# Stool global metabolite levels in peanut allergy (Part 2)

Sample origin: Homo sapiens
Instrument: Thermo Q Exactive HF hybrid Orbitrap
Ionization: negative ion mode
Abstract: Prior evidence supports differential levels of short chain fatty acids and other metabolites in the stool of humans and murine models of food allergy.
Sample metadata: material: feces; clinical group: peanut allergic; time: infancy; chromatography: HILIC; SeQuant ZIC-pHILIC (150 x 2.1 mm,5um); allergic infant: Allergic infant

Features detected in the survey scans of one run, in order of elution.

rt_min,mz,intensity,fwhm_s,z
2.86,553.3207,1.2e5,21,-
2.86,324.1638,1.2e5,12,-
2.86,429.3739,1.2e5,13,-
2.86,483.2418,1.0e5,19,-
2.86,314.1197,9.1e4,15,-
2.86,266.1090,9.0e4,13,2
2.86,551.3051,8.8e4,19,-
2.86,319.1569,8.2e4,12,-
2.86,309.1351,8.0e4,13,-
2.86,331.2643,7.9e4,11,-
2.86,393.1741,7.3e4,10,-
2.86,290.1276,7.2e4,19,-
2.86,267.1511,6.9e4,12,-
2.86,279.6141,6.9e4,10,-
2.86,259.1008,6.5e4,13,-
2.86,245.1545,6.5e4,8,-
2.86,335.6703,6.5e4,14,-
2.86,345.2434,6.3e4,12,-
2.86,111.0191,6.3e4,15,-
2.86,559.2947,5.6e4,8,-
2.86,293.1139,5.6e4,11,-
2.86,288.0327,5.2e4,11,-
2.86,291.2136,5.0e4,10,-
2.88,342.1774,3.9e5,18,2
2.88,277.2172,3.3e5,18,-
2.88,315.1272,3.1e5,19,2
2.88,359.2228,2.5e5,14,-
2.88,350.1750,1.9e5,20,2
2.88,573.3104,1.9e5,15,-
2.88,261.1328,1.8e5,20,-
2.88,329.2489,1.6e5,15,1
2.88,262.1043,1.6e5,12,2
2.88,302.1006,1.6e5,16,-
2.88,296.1097,1.5e5,20,2
2.88,571.3310,1.5e5,18,-
2.88,441.1947,1.4e5,12,-
2.88,293.2121,1.3e5,18,-
2.88,302.1190,1.3e5,8,-
2.88,375.1809,1.3e5,16,-
2.88,267.1330,1.2e5,14,-
